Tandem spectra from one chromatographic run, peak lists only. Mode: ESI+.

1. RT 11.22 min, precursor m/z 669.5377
149.0798 97
158.9634 157
214.1460 108
226.9509 999
284.8210 114
311.2834 172
347.7824 118
362.9234 254
384.0445 128
384.2551 105
430.9074 118
437.1438 118
498.9028 126
554.8398 105
631.7076 110
639.5090 95
650.0700 97
666.7121 128
667.3967 209
667.4875 141
667.5378 161
667.9896 176

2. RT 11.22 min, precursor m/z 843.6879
145.0401 197
226.9525 999
291.1914 201
294.9404 327
330.2297 182
363.9460 175
367.1877 178
371.8200 186
430.9093 182
439.1504 316
448.9039 219
495.5900 193
528.7772 186
566.8915 360
568.8962 201
585.4493 245
587.4421 230
699.6800 171
755.7406 182
773.5042 212
841.6914 216
841.7908 175

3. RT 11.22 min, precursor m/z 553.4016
127.1509 36
172.0833 33
269.1115 32
284.2940 35
299.1665 34
301.8330 31
415.0125 36
441.2205 104
497.2783 999
498.2846 210
499.2853 89
499.3536 34
508.5441 45
509.5500 80
516.5102 43
518.3138 38
526.1492 36
533.4783 34
550.6266 245
551.0441 33
551.3342 79
551.6265 48

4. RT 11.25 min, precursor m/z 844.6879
226.9537 999
291.1887 382
291.2141 460
294.9411 608
301.1688 391
302.1790 434
336.9245 408
370.1682 408
371.1614 417
378.3875 408
430.9191 799
461.2444 400
472.8948 452
495.5700 669
522.5699 408
567.2601 460
574.2297 374
581.5968 426
774.5200 486
841.6873 808
842.6240 513
842.6926 929

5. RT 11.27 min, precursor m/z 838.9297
158.9708 99
174.9307 93
226.9515 999
294.9450 277
311.2552 103
362.9261 260
430.9151 238
494.5665 95
498.9058 95
549.5673 118
558.8430 97
564.4835 93
566.8920 246
569.4540 97
586.4466 118
606.3762 87
634.8702 112
636.8674 97
702.8683 219
771.8555 87
773.5234 106
774.5338 124

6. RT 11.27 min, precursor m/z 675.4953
146.1214 285
158.9628 316
165.1616 253
174.9860 253
196.9832 272
226.9528 999
242.9193 310
301.1778 335
329.4107 285
378.2535 285
378.8420 272
400.9824 278
407.0261 266
431.9136 272
452.3655 278
541.3489 322
608.0679 398
639.3808 259
641.4607 360
654.6420 272
673.1207 272
673.4924 373

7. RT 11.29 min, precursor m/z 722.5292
226.9524 367
279.1850 107
329.2377 122
394.1739 114
420.8956 161
422.8951 161
430.9100 224
444.2326 429
447.8942 213
453.5391 138
463.0862 107
468.9069 122
488.8683 117
494.5568 127
584.4634 271
685.4376 999
685.5370 133
686.4456 294
718.5484 114
718.8260 255
719.4627 159
719.8168 291

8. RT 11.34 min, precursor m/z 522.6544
270.3135 999
271.3187 239
520.5768 577

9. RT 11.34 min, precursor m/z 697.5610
145.0977 306
158.9572 314
226.9474 916
235.1256 330
242.8781 380
282.2778 314
353.2292 462
362.9240 619
375.2392 314
398.2439 338
399.2373 322
404.2550 314
430.9144 999
491.3417 437
498.9073 611
556.8621 347
562.5162 363
606.8002 338
607.3984 347
693.7499 322
695.3495 380
695.4619 421

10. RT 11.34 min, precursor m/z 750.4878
158.9657 88
226.9509 137
324.2505 50
431.9202 53
469.2797 86
494.5612 69
523.5789 64
693.3463 79
694.3387 65
696.3486 53
707.9944 56
709.3807 999
710.3828 445
711.3787 636
712.3775 266
713.3917 117
746.8432 199
746.9100 72
747.4990 253
747.8472 82
748.4991 197
748.8522 64

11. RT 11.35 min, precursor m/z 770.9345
108.0757 105
141.0513 101
158.9637 254
192.0947 105
226.9499 999
227.9644 97
239.2415 99
295.0744 99
362.9245 453
367.2411 99
402.2250 97
430.9125 332
437.2676 108
473.0799 146
498.9019 337
522.5799 128
566.8845 231
599.2600 108
634.8699 242
635.8759 247
766.5391 103
767.5117 126

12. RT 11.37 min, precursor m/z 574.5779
210.1830 138
215.0840 161
226.9570 172
284.2932 217
299.0967 157
301.1549 183
301.1790 146
318.1899 138
338.9317 157
352.8990 142
371.1439 195
403.0742 150
439.1544 172
441.2241 135
501.1724 138
508.3706 150
515.2360 195
536.4727 150
553.7137 138
571.4656 153
572.3313 153
572.4596 999

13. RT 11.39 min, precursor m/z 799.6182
124.0842 263
127.0342 236
158.9643 247
194.2243 226
218.9250 236
226.9503 441
232.0963 220
262.0678 236
362.9211 629
364.2499 226
449.9123 247
496.5827 226
498.8777 392
498.9075 349
519.2892 999
520.3067 285
521.3062 645
522.3072 414
566.8923 381
603.1293 263
698.4858 226
797.5972 269

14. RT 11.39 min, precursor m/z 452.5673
180.9797 999
200.9825 825
228.2620 891
277.9382 760
283.0239 760
324.3186 782
351.3431 804
363.6766 804
371.1605 977
385.1929 782
407.3337 891
419.2517 869
436.4815 760
450.3774 891
450.4612 760

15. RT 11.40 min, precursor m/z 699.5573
90.9784 107
158.9617 649
162.0126 115
209.1090 120
226.9510 999
254.0188 118
289.1091 134
289.3325 123
294.9409 120
320.8660 120
362.9276 321
430.9102 914
432.9116 110
498.9008 270
515.4275 168
522.5950 112
562.5421 163
566.8923 187
596.3991 123
616.9454 131
633.9656 120
697.4884 280

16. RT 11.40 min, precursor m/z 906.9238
148.9438 119
226.9520 999
294.9391 296
362.9240 184
430.9089 115
492.2448 117
493.2668 105
494.5637 124
498.8919 180
520.2402 160
521.2433 169
522.6478 120
631.2430 95
631.4828 98
634.8815 163
702.8661 160
770.8485 327
771.8542 95
773.5364 93
902.5455 156
903.5573 296
904.5661 103

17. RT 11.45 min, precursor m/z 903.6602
159.0004 171
227.0062 999
295.0078 138
363.0128 212
421.0019 173
431.0147 438
459.3325 151
482.4974 98
515.3608 205
520.3611 159
521.3807 134
536.3746 98
567.0173 283
575.4073 169
606.4329 177
635.0243 151
635.4391 118
673.9379 106
703.0231 169
769.9095 100
771.0351 151
901.7667 971

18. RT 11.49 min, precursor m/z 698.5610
175.1469 134
216.7908 176
226.9519 999
227.9522 127
270.3157 146
294.9427 134
311.2927 146
362.9280 127
368.2850 173
394.3480 127
430.9147 282
499.9035 140
562.4957 146
566.8871 273
598.8834 127
617.3738 140
660.2864 228
673.4419 131
674.3873 152
694.6031 137
695.3848 176
695.9937 137

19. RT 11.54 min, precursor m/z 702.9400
105.0695 100
158.9628 629
225.1145 113
226.9497 662
228.9528 97
283.1156 97
294.9329 284
335.9695 122
362.9244 381
366.8917 120
430.9088 999
431.9185 140
499.9089 153
566.8820 419
669.9691 202
681.7682 135
698.4821 164
698.9794 605
699.4834 673
699.9861 173
700.4844 142
701.4000 144

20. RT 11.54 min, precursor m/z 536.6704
111.0368 520
129.9885 489
158.9711 510
265.9642 988
282.3059 489
284.2843 635
284.8561 583
297.1646 468
312.3235 468
318.7996 468
409.4543 479
416.2552 604
441.2996 780
471.3262 489
491.3163 479
492.5383 958
520.5298 510
533.3266 666
533.3917 520
533.8376 510
534.5861 999
536.6697 458

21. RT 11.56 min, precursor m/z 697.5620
158.9639 513
188.9242 251
203.0576 203
226.9522 520
273.1954 220
285.2407 279
294.9381 265
315.9147 220
330.2464 245
330.7347 262
362.9218 771
430.9122 820
441.2506 217
447.2875 262
469.2748 999
470.2809 217
498.9008 200
558.8499 210
566.8844 231
583.9192 203
695.5426 231
695.9891 289

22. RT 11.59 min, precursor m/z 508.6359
111.1277 442
139.9568 384
147.1134 375
158.9622 432
192.0975 394
200.9458 365
226.9500 413
256.2566 595
256.2994 999
257.2993 528
270.3135 913
371.1541 384
412.3938 413
427.3047 404
431.7755 595
439.1493 500
465.0172 394
469.3414 442
470.3450 442
506.2708 874
506.5508 528
506.9823 461

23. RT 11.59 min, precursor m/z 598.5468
158.9649 449
226.9488 999
227.9524 207
240.2645 164
256.9164 199
262.8770 172
271.1656 168
294.9343 238
308.2245 176
312.3233 203
319.1572 168
322.8652 180
336.1871 191
340.3632 168
362.9252 250
397.1962 195
430.9143 265
461.2571 191
509.2835 191
595.3860 371
595.6431 172
596.3743 180

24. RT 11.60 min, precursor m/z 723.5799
127.0410 571
158.9622 443
175.9580 278
227.9524 262
237.2271 251
240.1042 262
302.1824 267
311.3031 262
362.9261 369
469.2764 615
494.5823 289
495.2836 556
634.8828 385
673.5105 256
685.4363 999
686.4396 358
688.4453 278
719.8091 347
720.8020 326
721.3641 310
721.4783 486
721.5825 321

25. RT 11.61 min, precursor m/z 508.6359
158.9622 568
180.1749 421
229.2433 450
240.2708 568
256.2626 950
256.2966 685
257.3058 392
376.2114 460
376.9413 450
392.9167 401
408.4029 411
441.2466 392
441.2884 450
449.2879 490
450.5204 450
464.5182 695
469.3315 450
477.3235 588
492.5523 490
499.3584 392
505.3664 401
506.2653 999

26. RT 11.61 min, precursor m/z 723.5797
145.0426 261
185.0394 241
208.0055 282
226.9495 456
265.9544 246
430.9119 261
447.2927 261
469.2757 928
470.2826 605
471.2807 267
495.2879 835
497.3001 246
682.3813 251
685.4363 999
686.4321 574
686.5515 261
687.4294 272
719.5234 256
719.8072 287
720.8135 471
721.4744 574
721.5728 272

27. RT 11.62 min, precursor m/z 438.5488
133.8245 633
136.1156 633
242.2614 899
243.2939 600
253.2868 766
282.3113 616
301.1791 999
310.3174 849
329.2434 583
340.2164 733
357.1561 583
369.9003 633
371.1558 916
372.1580 882
373.1568 633
379.2746 616
388.8486 583
420.2833 816
436.1076 600

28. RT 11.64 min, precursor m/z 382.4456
122.0951 524
147.9547 437
158.9632 837
172.1775 574
187.1189 437
201.1520 449
215.0558 562
226.9528 999
227.9496 774
243.9308 474
247.1238 474
252.8722 562
268.7235 562
297.3385 474
301.2736 587
305.1998 500
334.2782 637
340.1396 562
342.2384 724
344.2277 474
364.9076 500
380.3996 549

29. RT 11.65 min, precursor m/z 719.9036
106.9531 243
124.1309 223
175.9576 289
203.0531 228
226.9524 999
242.9248 243
306.1879 274
312.3155 254
447.8973 238
449.1617 259
467.7681 259
468.2718 309
469.2773 563
497.3053 451
522.4681 238
583.8695 279
586.4828 512
587.4539 233
634.8784 254
716.4490 365
716.7969 299
717.5002 390

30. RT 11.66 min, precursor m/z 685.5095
158.9618 283
185.1510 276
191.1753 289
214.1547 539
226.9523 276
227.9653 283
231.1915 388
243.0961 276
249.1275 276
272.1932 408
294.9456 276
362.9219 440
430.9210 526
439.2898 296
449.0364 283
462.0285 289
479.8806 315
496.3362 408
498.8975 420
515.9175 283
545.3597 309
683.4304 999

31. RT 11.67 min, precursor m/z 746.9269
121.9679 88
166.0143 78
185.1321 101
203.0508 91
226.9525 209
237.1172 81
362.9301 77
440.9597 72
469.2792 172
479.2314 93
494.5715 212
495.2937 198
612.1279 83
693.3525 124
709.3838 999
710.3894 378
711.3826 250
719.8550 72
742.8013 73
743.5825 99
744.6157 72
744.8245 262

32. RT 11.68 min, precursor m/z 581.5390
158.9691 448
185.9313 400
226.9497 999
240.8792 408
254.2881 392
256.2569 480
269.3145 440
311.9275 671
362.9230 408
363.0400 392
378.8979 623
447.9085 903
481.5203 544
512.4059 424
532.0598 384
560.5132 408
570.0515 560
578.6110 800
579.3564 647
579.4556 416
579.5226 544
581.5450 784

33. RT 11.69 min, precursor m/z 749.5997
205.7818 73
211.2182 76
226.9536 146
349.2134 84
429.0556 78
469.2793 99
494.5638 107
495.2902 186
496.2830 112
497.3129 126
522.5927 107
551.5179 74
581.4923 78
693.3542 105
709.3821 999
710.3841 610
711.3865 348
711.8055 118
712.3816 112
746.8453 410
747.4985 330
747.8474 377

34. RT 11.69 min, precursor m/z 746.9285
174.9488 106
187.1490 104
191.1502 104
220.1047 102
226.9517 415
243.0864 100
301.7196 104
357.0815 108
379.2326 120
469.2827 319
473.3345 124
493.2899 112
494.5667 104
495.2877 201
610.9261 112
630.5042 102
694.3558 135
709.3821 999
710.3798 413
711.3807 160
743.5704 108
744.8230 207

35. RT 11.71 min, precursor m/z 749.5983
200.9511 85
226.9515 177
311.2535 86
362.9196 98
430.9147 91
469.2778 390
470.2783 110
472.2584 232
473.2541 102
474.2646 122
494.5732 178
496.2995 76
497.2995 93
521.3093 202
709.3776 999
710.3784 447
711.3799 529
712.3817 249
746.8440 498
747.4991 230
747.5911 121
747.8520 346

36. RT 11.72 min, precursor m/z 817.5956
145.0471 57
158.9661 85
162.9534 60
201.0781 62
226.9505 111
363.9266 59
469.2735 396
470.2712 111
471.2869 59
494.5176 55
508.5555 64
521.3115 89
697.2599 57
749.5168 999
750.5175 581
751.5217 151
752.5291 60
771.4877 207
814.5964 59
814.6568 71
815.5148 146
815.5828 83

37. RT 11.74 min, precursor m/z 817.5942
226.9508 64
276.1459 43
281.0579 52
285.2394 51
447.3000 40
469.2770 231
470.2708 61
471.2861 56
521.3022 96
522.3165 80
522.5944 61
561.2938 43
582.7773 42
749.5154 999
750.5210 621
751.5192 243
752.5303 45
756.6702 39
771.4978 67
772.5005 45
815.0664 85
815.5175 128

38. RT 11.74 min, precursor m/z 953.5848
158.9669 269
226.9513 254
259.0815 160
293.1493 115
325.2220 107
441.3170 105
535.2347 100
535.2681 143
561.3034 137
562.3248 105
719.8427 158
749.5190 999
750.5196 837
751.5205 237
752.5443 134
753.5430 107
771.4977 209
907.4787 369
908.4900 167
909.4821 102
949.5738 105
951.5604 128

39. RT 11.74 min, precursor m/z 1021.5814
226.9523 304
246.1576 94
255.1616 116
294.9378 86
437.8791 92
469.2760 108
494.9826 118
498.8997 102
509.2596 155
562.3093 94
722.3257 88
749.5139 999
749.7125 86
750.5179 444
751.5201 120
771.5030 120
907.4802 128
967.8021 98
975.4515 363
976.4789 141
977.1417 100
1021.5858 98

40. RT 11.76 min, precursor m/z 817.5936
226.9513 32
469.2787 41
470.2837 33
480.5144 31
494.5683 26
521.3071 43
545.4430 23
747.5029 34
749.5145 999
750.5191 344
751.5196 123
752.5467 30
753.5430 27
771.4984 65
772.5010 40
773.5184 34
814.5667 28
814.6379 24
815.5098 32
815.5600 61
815.6403 26
817.6056 53

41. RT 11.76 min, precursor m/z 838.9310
158.9652 186
180.1343 87
226.9494 999
251.1970 114
291.1884 157
362.9275 247
430.9126 168
469.2655 98
498.9066 135
511.5707 90
522.5983 138
566.8848 260
585.4464 135
588.0632 90
634.8736 155
635.8795 103
702.8630 245
737.4965 98
768.6331 92
770.8526 105
775.5251 188
776.5252 107

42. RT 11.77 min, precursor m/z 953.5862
158.9628 110
173.0921 135
226.9508 334
362.9246 104
466.5337 137
469.2754 112
471.2765 126
480.5122 100
498.8990 106
509.2688 126
561.2990 273
749.5201 999
750.5217 420
751.5578 108
771.5043 112
772.5072 104
907.4805 177
908.4671 192
949.5889 184
950.5854 120
950.7714 100
951.5446 122

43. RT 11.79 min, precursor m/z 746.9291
133.0816 164
133.0999 157
243.0233 164
279.2428 192
285.2403 178
301.1621 168
363.2015 161
365.2807 161
439.3080 192
466.5276 298
469.2734 373
494.5627 260
495.2927 192
495.5533 168
497.3089 250
521.3098 496
683.4886 188
702.9353 192
709.3766 999
710.3801 421
711.3744 236
744.8340 428

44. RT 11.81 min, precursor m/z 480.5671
140.9917 153
146.9705 166
158.1523 149
158.9666 187
183.0382 201
220.2748 222
227.9516 149
228.2296 618
229.0887 153
242.2840 295
243.2820 281
256.2605 999
257.2642 225
266.2877 180
284.2969 371
345.1957 149
372.1604 163
386.1129 201
424.4655 173
465.9214 156
478.2917 153
478.5311 229

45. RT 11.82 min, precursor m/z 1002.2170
158.9600 151
218.9183 82
226.9503 342
261.1463 118
311.9343 80
354.8868 102
362.9296 116
389.2003 84
430.9172 132
494.5567 126
495.5546 80
520.5707 87
521.5791 80
522.5961 999
523.2328 80
523.5977 890
524.6038 187
524.8656 109
566.8912 91
634.8724 89
696.9116 98
879.3068 87

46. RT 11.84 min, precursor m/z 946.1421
226.9476 195
254.8715 67
336.3935 63
336.9258 86
362.9218 152
366.8925 67
466.5305 999
467.5346 478
468.5493 122
472.9075 66
495.5654 89
505.2340 64
523.6075 75
534.2678 100
557.6440 66
565.2715 77
593.2803 71
634.8745 63
655.2628 64
672.2994 66
829.3360 67
943.6158 74

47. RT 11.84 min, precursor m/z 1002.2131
90.9818 89
158.9647 104
226.9497 151
271.0889 69
408.9721 76
423.4816 84
430.9108 159
467.5202 89
482.3340 81
521.5558 75
522.5925 999
523.5974 411
524.5991 220
525.6039 87
566.8958 136
651.8644 69
702.8543 195
736.6628 73
745.4984 69
802.5410 76
838.8295 76
878.7808 70

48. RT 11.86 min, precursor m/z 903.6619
226.9505 671
362.9232 232
430.9175 305
498.8982 135
515.2472 232
519.2352 170
520.2404 146
521.2421 127
547.2715 638
548.2701 377
549.2731 194
575.2651 999
576.2664 494
593.2751 186
634.8748 243
661.3021 699
662.3074 281
702.8630 160
770.8579 234
885.5461 149
886.5547 128
893.0034 127

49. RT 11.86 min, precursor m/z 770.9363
136.1151 102
137.0524 90
158.9631 491
226.9511 999
227.9567 139
228.9564 102
241.0727 98
248.1343 88
285.2470 90
362.9291 271
369.2564 96
371.1632 90
430.9123 410
432.9329 94
494.5834 116
498.9002 361
499.8950 143
566.8860 294
634.8636 283
702.8519 188
733.9607 104
768.5555 94

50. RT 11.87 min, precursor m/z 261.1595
48.9193 411
108.0423 422
117.1499 389
172.0986 444
178.9898 344
190.9870 422
222.7510 488
245.1042 477
249.1604 455
259.0316 444
259.1226 433
259.1313 999

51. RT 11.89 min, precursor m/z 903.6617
226.9508 702
430.9139 122
460.2269 110
487.2489 111
515.2465 83
516.2383 156
547.2668 379
548.2710 146
575.2660 999
576.2685 355
577.2689 126
578.2658 84
591.2568 81
593.2851 119
601.2998 125
634.8738 110
660.2964 96
661.2983 567
662.3034 397
702.8592 84
770.8613 134
871.5270 79

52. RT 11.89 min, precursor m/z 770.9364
128.9523 115
158.9641 201
212.2080 118
226.9530 999
227.9564 201
267.9733 115
290.2605 131
362.9285 249
363.9330 157
381.8714 115
430.9111 496
469.2808 455
498.9002 538
518.2839 111
547.3165 242
548.3246 111
566.8840 293
634.8716 219
701.4970 155
702.5779 118
703.6068 129
704.6074 118

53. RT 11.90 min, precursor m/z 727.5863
109.0689 267
217.1060 190
226.9537 440
291.0170 207
388.8482 512
425.1107 195
430.9025 237
466.5545 195
498.9044 271
524.8262 267
545.4626 207
551.8438 207
555.3366 207
556.8461 195
626.5912 199
685.4343 999
686.4401 411
723.6263 254
724.4976 275
725.5204 258
725.5657 309
726.0387 216

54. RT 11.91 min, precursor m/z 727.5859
158.9625 555
226.9568 439
250.1741 237
264.2376 231
315.8213 318
428.2523 318
446.2274 248
456.9345 248
458.8380 266
459.2729 254
466.5471 300
475.9558 289
638.2178 266
685.3591 364
685.4401 999
686.4441 572
687.4466 393
699.4711 243
712.5896 295
724.5171 318
725.1332 248
725.7871 283

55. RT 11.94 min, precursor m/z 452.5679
134.1009 930
154.1173 706
216.9216 706
228.2682 878
240.2678 654
242.2800 603
320.8626 620
331.1781 706
366.8525 999
371.1645 758
372.1658 603
411.2432 637
414.2592 620
449.5074 861
450.2418 723

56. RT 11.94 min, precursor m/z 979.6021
226.9498 73
301.2058 101
406.2303 51
495.5689 78
497.3071 56
502.5002 156
503.4879 74
519.2878 127
537.3029 91
559.2917 62
617.8407 51
775.5334 999
775.7299 55
776.5367 392
777.5363 190
779.0925 54
797.5131 82
798.5229 76
799.5294 82
844.5222 62
933.4898 233
934.4976 91

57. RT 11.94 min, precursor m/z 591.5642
110.1085 79
123.1130 135
135.1200 135
146.0991 88
159.1154 78
177.1622 91
218.1632 81
239.1555 78
249.1456 78
261.2224 201
262.2229 120
268.2962 76
279.1905 84
313.2744 999
314.2784 235
317.2572 125
335.2599 535
336.2582 135
499.4563 91
573.4846 399
574.4897 94
589.4064 167

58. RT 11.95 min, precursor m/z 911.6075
101.0263 20
138.0634 21
226.9472 31
303.1520 23
475.3282 40
497.3092 123
498.3118 83
519.2903 48
520.3032 36
677.0947 21
775.3311 28
775.4031 21
775.5352 999
776.5368 500
777.5443 102
778.5336 40
778.6046 21
906.6884 21
907.5754 21
909.5400 46
909.6539 46
909.7551 28

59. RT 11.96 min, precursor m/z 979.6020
226.9514 86
227.9512 40
299.0728 77
309.1302 44
323.1992 42
352.3772 40
368.1762 53
475.3258 46
495.5736 54
497.3118 142
502.4871 46
503.4973 81
519.2906 58
537.2988 90
559.2775 93
775.5309 999
776.5428 213
777.5428 129
797.5187 67
798.5254 65
933.4924 213
934.4870 127

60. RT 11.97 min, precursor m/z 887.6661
291.1947 695
310.1842 597
384.8954 731
403.2436 585
449.2795 609
466.5341 755
473.2318 877
474.2331 841
494.5642 938
495.5706 890
515.2510 890
543.2438 792
551.4003 658
575.2687 999
609.2518 646
609.2827 695
729.5748 731
750.5251 950
828.5448 755
883.7138 767
884.6470 658
885.7282 767

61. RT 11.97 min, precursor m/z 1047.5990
158.9623 59
159.1179 60
241.2682 57
328.2512 59
334.2089 69
469.4264 61
498.3065 98
520.2884 57
522.2814 60
522.6009 72
538.3051 64
559.2930 89
775.5312 999
775.6491 67
776.5345 439
777.5461 201
778.5319 68
797.5081 141
865.4963 70
1001.4857 145
1002.4802 62
1003.4981 64

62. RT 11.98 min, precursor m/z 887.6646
136.1204 276
142.9756 260
181.0956 297
240.1168 323
274.2844 260
405.4857 255
431.0082 495
461.4836 255
474.3669 302
494.6824 323
498.4158 276
517.4694 255
519.3604 364
548.3758 281
575.4053 999
577.4103 276
591.5352 276
823.7391 343
827.7317 614
859.7490 271
883.9470 260
885.9219 265

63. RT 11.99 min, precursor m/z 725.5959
281.9746 24
301.6949 24
325.3114 24
403.4804 22
495.7068 20
503.7798 23
657.5296 23
685.5998 999
685.7003 55
685.8615 20
686.6050 421
686.7246 25
687.6006 132
688.6138 41
722.6628 25

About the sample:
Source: Cyanobacteria
Instrument: maXis
Preparation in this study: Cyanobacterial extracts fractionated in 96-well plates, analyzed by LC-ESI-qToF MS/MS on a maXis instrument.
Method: LC-ESI-qToF MS/MS, maXis
Project: Cyanobacteria
Accession: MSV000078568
